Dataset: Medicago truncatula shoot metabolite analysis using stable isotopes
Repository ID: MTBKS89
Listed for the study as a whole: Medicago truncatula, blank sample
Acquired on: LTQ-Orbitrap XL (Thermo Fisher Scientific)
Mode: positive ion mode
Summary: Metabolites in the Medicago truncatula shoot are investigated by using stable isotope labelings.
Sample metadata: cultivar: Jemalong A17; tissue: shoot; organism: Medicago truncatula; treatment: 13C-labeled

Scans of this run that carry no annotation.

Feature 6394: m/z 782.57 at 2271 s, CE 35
295.37 / 0.11; 305.26 / 0.09; 331.34 / 0.11; 372.85 / 0.09; 458.92 / 0.15; 483.61 / 0.09; 502.68 / 0.22; 503.55 / 0.23; 547.68 / 0.09; 573.48 / 0.09; 599.96 / 0.09; 632.84 / 0.09; 698.84 / 0.14; 720.23 / 0.10; 724.23 / 1.00; 738.60 / 0.09; 765.39 / 0.24; 766.33 / 0.10

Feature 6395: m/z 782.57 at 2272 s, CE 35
295.27 / 0.25; 456.48 / 0.27; 459.55 / 0.27; 461.34 / 0.29; 469.54 / 0.27; 493.32 / 0.29; 502.41 / 0.35; 504.31 / 0.32; 506.40 / 0.54; 529.38 / 0.31; 577.49 / 0.28; 598.51 / 0.31; 617.58 / 0.35; 643.69 / 1.00; 737.81 / 0.42; 760.65 / 0.62; 766.29 / 0.40; 767.05 / 0.70

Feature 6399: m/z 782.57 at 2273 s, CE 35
465.85 / 0.02; 502.42 / 0.09; 520.63 / 0.08; 525.34 / 0.02; 576.62 / 0.02; 597.86 / 0.04; 598.51 / 0.12; 599.55 / 0.05; 615.43 / 0.02; 618.68 / 0.03; 641.24 / 0.06; 681.11 / 0.02; 721.70 / 0.22; 722.48 / 1.00; 723.48 / 0.29; 746.64 / 0.01; 763.88 / 0.04; 764.62 / 0.02

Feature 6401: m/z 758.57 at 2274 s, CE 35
221.36 / 0.24; 479.40 / 0.34; 496.56 / 0.86; 497.46 / 0.60; 498.58 / 0.27; 502.66 / 0.66; 503.59 / 1.00; 519.99 / 0.25; 520.62 / 0.27; 521.51 / 0.24; 575.52 / 0.45; 618.79 / 0.32; 619.57 / 0.23; 647.36 / 0.41; 675.47 / 0.45; 714.27 / 0.33; 715.51 / 0.39; 716.71 / 0.26

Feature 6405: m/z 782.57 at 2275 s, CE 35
480.63 / 0.03; 502.45 / 0.11; 520.39 / 0.04; 525.54 / 0.02; 573.35 / 0.02; 576.50 / 0.02; 589.53 / 0.02; 593.53 / 0.02; 597.82 / 0.03; 598.51 / 0.09; 599.57 / 0.07; 669.68 / 0.02; 684.64 / 0.03; 721.45 / 0.07; 722.38 / 1.00; 723.46 / 0.39; 743.54 / 0.01; 764.03 / 0.01

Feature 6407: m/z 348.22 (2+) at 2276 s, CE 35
123.08 / 0.01; 218.98 / 0.01; 264.13 / 0.01; 285.22 / 0.02; 327.69 / 0.72; 328.93 / 0.02; 330.13 / 0.04; 331.01 / 0.01; 336.26 / 1.00; 337.27 / 0.03; 348.03 / 0.10; 368.09 / 0.02

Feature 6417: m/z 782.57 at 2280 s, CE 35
433.53 / 0.02; 468.24 / 0.02; 478.46 / 0.02; 480.89 / 0.01; 502.40 / 0.10; 520.43 / 0.11; 572.69 / 0.02; 573.62 / 0.02; 576.61 / 0.03; 585.56 / 0.01; 597.60 / 0.07; 598.47 / 0.16; 599.59 / 0.07; 641.81 / 0.03; 721.56 / 0.10; 722.42 / 1.00; 723.50 / 0.50; 764.57 / 0.05

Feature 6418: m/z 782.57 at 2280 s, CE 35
337.27 / 0.18; 422.44 / 0.15; 458.20 / 0.29; 501.89 / 1.00; 502.82 / 0.16; 503.59 / 0.43; 509.70 / 0.22; 521.25 / 0.57; 562.46 / 0.20; 567.42 / 0.17; 599.28 / 0.41; 611.47 / 0.25; 683.05 / 0.23; 723.32 / 0.44; 724.63 / 0.78; 733.70 / 0.43; 764.92 / 0.18; 765.69 / 0.24

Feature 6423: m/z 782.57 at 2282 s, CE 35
454.50 / 0.02; 502.26 / 0.10; 520.29 / 0.08; 577.77 / 0.02; 597.70 / 0.03; 598.56 / 0.18; 599.63 / 0.05; 614.80 / 0.02; 640.99 / 0.02; 641.76 / 0.04; 646.34 / 0.03; 653.94 / 0.02; 721.61 / 0.16; 722.40 / 1.00; 723.36 / 0.26; 739.46 / 0.03; 763.47 / 0.02; 764.33 / 0.04

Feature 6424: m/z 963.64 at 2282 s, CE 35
431.70 / 0.26; 447.62 / 0.40; 448.43 / 0.25; 449.58 / 0.67; 450.60 / 0.55; 597.02 / 0.25; 598.19 / 0.52; 599.24 / 0.35; 612.75 / 0.65; 613.56 / 0.53; 631.68 / 0.38; 760.26 / 0.45; 761.53 / 1.00; 762.48 / 0.39; 763.34 / 0.38; 779.34 / 0.34; 780.21 / 0.24; 946.20 / 0.18

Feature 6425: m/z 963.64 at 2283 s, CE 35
429.32 / 0.37; 446.50 / 0.37; 447.61 / 0.62; 448.49 / 0.78; 449.61 / 0.85; 450.63 / 0.51; 578.02 / 0.34; 597.09 / 0.83; 598.28 / 0.80; 610.66 / 0.45; 611.71 / 0.85; 612.66 / 0.66; 616.17 / 0.36; 759.19 / 0.45; 760.13 / 0.79; 761.37 / 1.00; 779.37 / 0.52; 900.85 / 0.31

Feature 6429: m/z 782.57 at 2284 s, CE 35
466.41 / 0.02; 502.39 / 0.10; 520.44 / 0.04; 524.74 / 0.03; 575.62 / 0.03; 585.72 / 0.02; 598.26 / 0.13; 598.90 / 0.04; 599.62 / 0.08; 601.46 / 0.01; 641.53 / 0.02; 668.56 / 0.02; 721.66 / 0.24; 722.49 / 1.00; 723.55 / 0.41; 763.51 / 0.02; 764.43 / 0.08; 768.12 / 0.03
